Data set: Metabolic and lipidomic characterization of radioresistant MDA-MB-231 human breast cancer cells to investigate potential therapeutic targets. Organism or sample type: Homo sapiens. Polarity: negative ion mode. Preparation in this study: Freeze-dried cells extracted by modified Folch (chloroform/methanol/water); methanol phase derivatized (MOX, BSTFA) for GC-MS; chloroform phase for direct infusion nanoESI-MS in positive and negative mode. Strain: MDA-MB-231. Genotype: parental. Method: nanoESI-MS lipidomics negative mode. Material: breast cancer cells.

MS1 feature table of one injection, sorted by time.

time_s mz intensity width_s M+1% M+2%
60 600.3 2.2e3 4 - -
60 747.6 6.1e3 6 - -
60 863.7 6.0e3 5 - -
60 512.1 2.9e3 7 - -
60 777.5 2.8e3 9 - -
60 750.6 2.8e3 2 - -
60 816.5 2.7e3 3 - -
60 616.7 2.6e3 2 - -
60 1064.8 2.3e3 4 - -
60 648.3 2.3e3 9 - -
60 647.3 2.2e3 2 - -
60 582.7 6.0e3 12 - -
60 608.6 5.6e3 1 - -
60 534.5 4.8e3 1 - -
60 626.2 2.7e3 6 - -
60 1041.5 2.5e3 11 - -
60 1068.0 2.4e3 2 - -
60 538.7 4.4e3 1 - -
60 639.9 2.5e3 11 - -
60 617.7 2.4e3 4 - -
60 784.0 3.8e3 4 - -
60 510.2 3.1e3 6 - -
60 523.1 2.2e3 10 - -
60 536.0 6.2e3 1 - -
60 596.6 3.5e3 3 - -
60 813.5 2.6e3 7 - -
60 883.7 2.3e3 1 - -
60 1014.8 2.3e3 4 - -
60 1042.6 2.2e3 3 - -
61 864.6 3.7e3 8 - -
61 834.4 3.5e3 2 - -
61 1063.0 2.4e3 24 - -
61 622.4 2.1e3 13 - -
61 568.2 5.5e3 12 - -
61 595.1 5.4e3 9 - -
61 566.7 4.1e3 1 - -
61 631.0 2.6e3 14 - -
61 1090.5 2.5e3 3 - -
61 775.5 3.1e3 3 - -
61 864.8 3.0e3 3 - -
61 579.1 2.7e3 4 - -
61 832.3 2.7e3 12 - -
61 838.5 2.6e3 5 - -
61 1068.7 2.4e3 8 - -
61 889.4 2.2e3 2 - -
61 761.4 5.9e3 24 - -
61 596.2 5.7e3 4 - -
61 589.1 4.3e3 9 - -
61 549.2 2.8e3 11 - -
61 722.7 2.7e3 1 - -
61 639.9 2.5e3 3 - -
61 884.6 2.1e3 2 - -
61 539.1 6.2e3 8 - -
61 608.0 5.4e3 16 - -
61 510.1 4.3e3 6 - -
61 591.3 3.3e3 8 - -
61 811.4 2.7e3 14 - -
61 598.3 2.7e3 5 - -
61 1062.3 2.4e3 13 - -
61 818.4 4.5e3 5 - -
61 588.8 3.6e3 5 - -
61 757.5 3.2e3 8 - -
61 1065.2 2.6e3 8 - -
61 578.8 2.6e3 5 - -
61 833.0 2.4e3 3 - -
61 635.1 2.4e3 6 - -
61 1041.4 2.3e3 1 - -
61 590.1 4.7e3 6 - -
61 831.5 3.6e3 5 - -
61 575.8 2.9e3 2 - -
61 623.5 2.7e3 2 - -
61 773.6 2.2e3 10 - -
61 637.3 2.1e3 4 - -
61 606.8 4.5e3 10 - -
61 758.6 3.9e3 4 - -
61 507.1 3.8e3 4 48 -
61 648.6 2.2e3 17 - -
62 534.4 5.8e3 2 - -
62 580.2 3.6e3 6 - -
62 539.9 2.9e3 3 - -
62 721.6 2.7e3 6 - -
62 1039.3 2.3e3 2 - -
62 631.0 3.7e3 15 - -
62 775.6 3.6e3 4 - -
62 889.6 3.2e3 5 - -
62 642.0 2.5e3 6 - -
62 886.6 6.0e3 7 - -
62 560.0 4.6e3 8 - -
62 567.2 4.5e3 5 - -
62 805.5 3.4e3 10 - -
62 861.7 3.1e3 1 - -
62 581.2 2.8e3 4 - -
62 834.5 3.3e3 14 - -
62 835.1 2.4e3 2 - -
62 873.7 2.4e3 3 - -
62 764.5 2.2e3 3 - -
62 578.1 4.6e3 8 - -
62 580.4 3.2e3 8 - -
62 750.6 3.0e3 2 49 -
62 1040.1 2.5e3 7 - -
62 1039.7 2.5e3 10 - -
62 837.8 2.3e3 3 - -
62 618.4 2.1e3 3 - -
62 807.4 5.6e3 11 - -
62 759.2 4.1e3 7 - -
62 589.7 2.8e3 4 - -
62 548.8 2.6e3 2 - -
62 791.5 2.5e3 3 - -
62 614.6 2.1e3 1 - -
62 593.6 4.9e3 2 - -
62 758.0 4.0e3 6 - -
62 613.2 3.8e3 5 - -
62 611.9 5.3e3 10 - -
62 582.3 4.9e3 4 - -
62 718.6 4.6e3 4 - -
62 890.6 2.5e3 3 65 -
62 1065.3 2.4e3 11 - -
62 1062.0 2.3e3 11 - -
63 837.6 2.6e3 7 - -
63 1037.3 2.2e3 6 - -
63 863.6 6.0e3 3 - -
63 1041.9 2.8e3 5 - -
63 819.4 2.5e3 4 - -
63 764.5 2.3e3 5 - -
63 565.7 4.6e3 1 - -
63 749.6 2.6e3 6 - -
63 832.0 2.3e3 7 - -
63 789.3 5.4e3 12 60 -
63 556.9 4.8e3 20 - -
63 790.4 4.4e3 4 - -
63 836.8 3.8e3 2 72 -
63 883.7 2.6e3 2 - -
63 844.5 2.3e3 8 - -
63 483.2 2.1e3 6 - -
63 567.2 4.8e3 7 - -
63 616.3 4.5e3 2 - -
63 537.8 4.3e3 1 - -
63 595.4 4.2e3 3 - -
63 804.4 2.8e3 1 - -
63 577.2 2.7e3 7 - -
63 745.6 2.4e3 6 - -
63 792.5 2.2e3 3 - -
63 789.2 5.1e3 6 - -
63 748.6 4.8e3 6 - -
63 612.6 4.7e3 13 - -
63 589.3 3.9e3 7 - -
63 577.3 3.2e3 6 - -
63 1063.4 3.0e3 3 - -
63 757.5 2.6e3 3 - -
63 750.6 2.5e3 7 - -
63 557.8 2.7e3 2 - -
63 722.3 2.2e3 2 - -
63 538.4 5.7e3 1 - -
63 810.6 3.1e3 6 - -
63 548.1 2.1e3 3 - -
64 1040.5 2.7e3 18 - -
64 1066.5 2.5e3 1 - -
64 719.7 2.4e3 1 - -
64 509.2 6.3e3 7 - -
64 595.1 5.7e3 8 - -
64 861.6 4.3e3 8 61 -
64 774.5 3.6e3 5 - -
64 864.6 3.5e3 6 - -
64 889.6 2.9e3 6 - -
64 599.9 2.8e3 5 - -
64 821.6 2.1e3 5 - -
64 805.7 3.7e3 5 - -
64 551.5 3.5e3 2 - -
64 593.0 3.4e3 8 - -
64 511.0 5.5e3 12 - -
64 578.3 3.8e3 3 - -
64 592.5 3.5e3 1 - -
64 580.1 3.4e3 7 - -
64 859.5 2.1e3 7 80 -
64 776.5 3.7e3 11 - -
64 816.4 2.6e3 3 68 -
64 619.0 2.5e3 14 - -
64 812.1 2.5e3 19 - -
64 510.9 5.0e3 6 - -
64 761.8 3.9e3 4 - -
64 600.0 3.1e3 12 - -
64 552.1 2.8e3 4 - -
64 615.1 2.7e3 4 - -
64 811.5 2.4e3 9 - -
64 534.3 5.3e3 4 - -
64 790.4 4.3e3 7 52 -
64 911.6 2.5e3 4 - -
64 857.6 2.4e3 6 - -
64 592.2 4.6e3 9 - -
64 719.6 3.3e3 6 - -
64 581.9 2.7e3 1 - -
64 614.5 2.3e3 2 - -
64 722.7 2.1e3 3 - -
65 578.1 4.9e3 6 - -
65 758.4 4.1e3 12 - -
65 550.4 3.6e3 7 - -
65 833.5 3.3e3 13 - -
65 576.0 3.3e3 7 - -
65 1066.8 2.7e3 6 - -
65 598.6 2.5e3 3 - -
65 1064.4 2.4e3 9 - -
65 1089.4 2.1e3 3 105 -
65 607.8 3.8e3 3 - -
65 718.8 2.9e3 2 - -
65 773.6 2.8e3 11 - -
65 716.6 2.5e3 7 - -
65 587.6 5.1e3 4 - -
65 808.5 3.9e3 1 - -
65 784.0 3.8e3 9 - -
65 1040.6 3.7e3 5 - -
65 1066.4 2.9e3 6 90 -
65 633.2 2.8e3 6 - -
65 539.8 2.3e3 1 - -
65 583.9 6.0e3 2 - -
65 609.3 5.8e3 5 - -
65 616.0 5.8e3 7 62 -
65 559.8 3.7e3 2 - -
65 576.0 3.4e3 8 - -
65 886.2 2.5e3 1 - -
65 1042.6 2.3e3 9 - -
65 606.9 4.3e3 14 - -
65 792.4 2.5e3 7 - -
65 861.6 3.9e3 3 61 -
65 718.6 3.8e3 5 72 -
65 633.1 3.0e3 6 - -
65 836.5 5.2e3 5 - -
65 776.6 3.4e3 7 - -
65 615.0 2.9e3 6 - -
65 791.5 2.7e3 4 - -
65 1014.4 2.7e3 3 - -
65 1068.6 2.5e3 5 - -
65 1067.9 2.5e3 5 65 -
65 1060.3 2.2e3 4 - -
66 560.5 6.1e3 4 - -
66 559.4 5.7e3 1 - -
66 510.2 3.6e3 4 - -
66 806.4 3.0e3 2 - -
66 597.9 2.9e3 6 - -
66 757.6 2.7e3 2 - -
66 631.6 2.2e3 4 - -
66 611.9 4.3e3 11 - -
66 552.2 3.5e3 6 - -
66 597.3 3.4e3 9 - -
66 533.3 2.9e3 2 - -
66 766.6 2.3e3 11 - -
66 1012.6 2.3e3 8 - -
66 748.8 4.2e3 3 - -
66 818.3 3.2e3 2 - -
66 833.5 2.9e3 1 - -
66 721.6 2.5e3 10 - -
66 640.3 2.4e3 3 - -
66 539.3 5.1e3 1 - -
66 558.2 4.2e3 8 - -
66 784.8 3.5e3 2 - -
66 1065.0 2.6e3 1 - -
66 592.8 2.4e3 5 - -
66 1088.6 2.2e3 1 - -
66 759.6 5.5e3 6 - -
66 596.1 5.3e3 5 - -
66 758.3 5.0e3 2 - -
66 1042.6 2.4e3 4 - -
66 508.2 2.4e3 7 - -
66 778.4 2.3e3 2 - -
66 616.4 4.5e3 1 - -
66 577.7 3.8e3 3 - -
66 577.1 2.9e3 5 - -
66 579.1 2.9e3 13 - -
66 591.7 2.2e3 1 - -
66 792.4 2.2e3 11 - -
66 1086.3 2.1e3 2 - -
66 593.1 3.1e3 8 - -
66 640.1 2.7e3 8 - -
66 1088.5 2.3e3 8 - -
66 552.4 2.3e3 1 - -
66 1063.0 2.7e3 7 - -
66 844.5 2.7e3 7 - -
66 812.4 2.3e3 11 - -
67 616.0 5.5e3 7 - -
67 611.9 3.8e3 1 - -
67 550.3 3.1e3 3 - -
67 1067.7 2.6e3 6 - -
67 626.5 2.1e3 4 - -
67 746.4 2.1e3 4 - -
67 886.6 6.1e3 9 - -
67 611.3 5.5e3 2 - -
67 560.1 4.4e3 8 - -
67 864.6 3.9e3 8 - -
67 616.8 3.8e3 8 - -
67 549.9 3.4e3 6 - -
67 831.8 3.3e3 19 - -
67 838.5 2.8e3 6 - -
67 581.2 2.6e3 3 - -
67 1039.8 2.4e3 2 - -
67 640.8 2.2e3 7 - -
67 569.5 2.1e3 2 - -
67 888.7 5.4e3 7 - -
67 582.1 4.2e3 1 - -
67 1040.8 4.0e3 6 - -
67 774.5 2.8e3 7 - -
67 837.6 2.8e3 4 - -
67 773.5 2.4e3 6 - -
67 638.0 2.2e3 5 - -
67 582.4 5.9e3 8 - -
67 1064.4 3.2e3 8 - -
67 533.0 3.0e3 5 - -
67 569.3 3.0e3 9 - -
67 1066.5 2.8e3 2 - -
67 719.8 2.4e3 1 53 -
67 534.4 4.7e3 3 - -
67 719.6 3.2e3 5 40 -
67 512.2 2.9e3 6 - -
67 540.1 3.1e3 7 - -
67 812.6 2.1e3 1 - -
67 583.3 6.2e3 7 - -
67 538.5 5.4e3 5 - -
67 568.2 5.3e3 5 - -
67 1068.6 2.7e3 7 69 -
67 831.6 2.5e3 3 - -
67 624.3 2.3e3 13 - -
67 1012.6 2.3e3 6 91 -
67 557.0 4.6e3 11 - -
67 560.0 4.5e3 10 - -
67 596.4 4.2e3 1 - -
67 750.6 2.5e3 7 75 -
68 560.6 4.9e3 1 - -
68 777.6 2.4e3 10 69 -
68 1036.5 2.3e3 8 - -
68 1015.7 2.2e3 3 - -
68 863.6 5.4e3 3 - -
68 818.5 4.3e3 4 - -
68 784.5 4.1e3 13 - -
68 593.2 4.0e3 12 - -
68 591.2 3.9e3 6 - -
68 631.8 3.6e3 3 - -
68 580.2 3.6e3 7 - -
68 614.2 3.3e3 13 - -
68 888.6 3.2e3 4 - -
68 630.4 2.9e3 6 - -
68 804.6 2.8e3 4 - -
68 634.6 2.7e3 19 - -
68 507.1 2.5e3 10 - -
68 634.4 2.4e3 22 - -
68 1062.7 2.4e3 8 - -
68 592.2 5.1e3 5 - -
68 588.8 4.2e3 18 - -
68 549.1 2.8e3 14 - -
68 639.7 2.3e3 6 - -
68 550.0 3.7e3 7 - -
68 551.1 3.5e3 10 - -
68 762.2 3.0e3 14 - -
68 911.7 2.8e3 4 - -
68 636.1 2.4e3 7 - -
68 508.1 2.4e3 6 - -
68 620.3 2.3e3 7 - -
68 601.2 2.2e3 8 - -
68 551.1 3.3e3 5 - -
68 597.2 3.1e3 11 - -
68 1065.4 2.9e3 9 - -
68 883.5 2.8e3 4 - -
68 556.4 2.8e3 8 - -
68 813.7 2.2e3 2 - -
68 588.2 5.1e3 6 - -
68 612.9 4.6e3 15 - -
68 590.4 3.9e3 4 - -
68 810.3 3.2e3 12 - -
68 631.2 3.2e3 6 - -
68 581.5 3.0e3 10 - -
68 1014.6 2.8e3 3 - -
68 1086.6 2.6e3 4 - -
68 809.8 3.6e3 16 - -
68 579.5 2.7e3 5 - -
68 816.5 2.6e3 7 - -
68 913.6 2.3e3 7 - -
68 1036.4 2.2e3 5 - -
68 641.2 2.2e3 10 - -
68 838.7 2.1e3 2 - -
68 835.6 5.9e3 10 79 -
68 590.2 4.4e3 13 - -
68 757.9 4.1e3 9 - -
68 614.3 3.2e3 2 - -
68 764.5 2.3e3 2 - -
69 560.2 5.3e3 14 - -
69 607.1 4.5e3 6 - -
69 790.4 4.1e3 10 - -
69 749.5 3.7e3 1 - -
69 819.4 3.1e3 3 - -
69 591.5 3.0e3 3 - -
69 722.5 2.7e3 10 50 -
69 1065.5 2.3e3 1 - -
69 1061.0 2.1e3 1 - -
69 608.2 5.4e3 8 - -
69 593.6 3.7e3 2 - -
69 540.2 3.4e3 9 - -
69 1041.5 2.9e3 4 - -
69 719.6 2.9e3 4 - -
69 790.1 2.7e3 2 - -
69 578.2 5.6e3 7 - -
69 539.3 5.5e3 3 - -
69 861.6 4.2e3 10 - -
69 633.0 3.4e3 5 - -
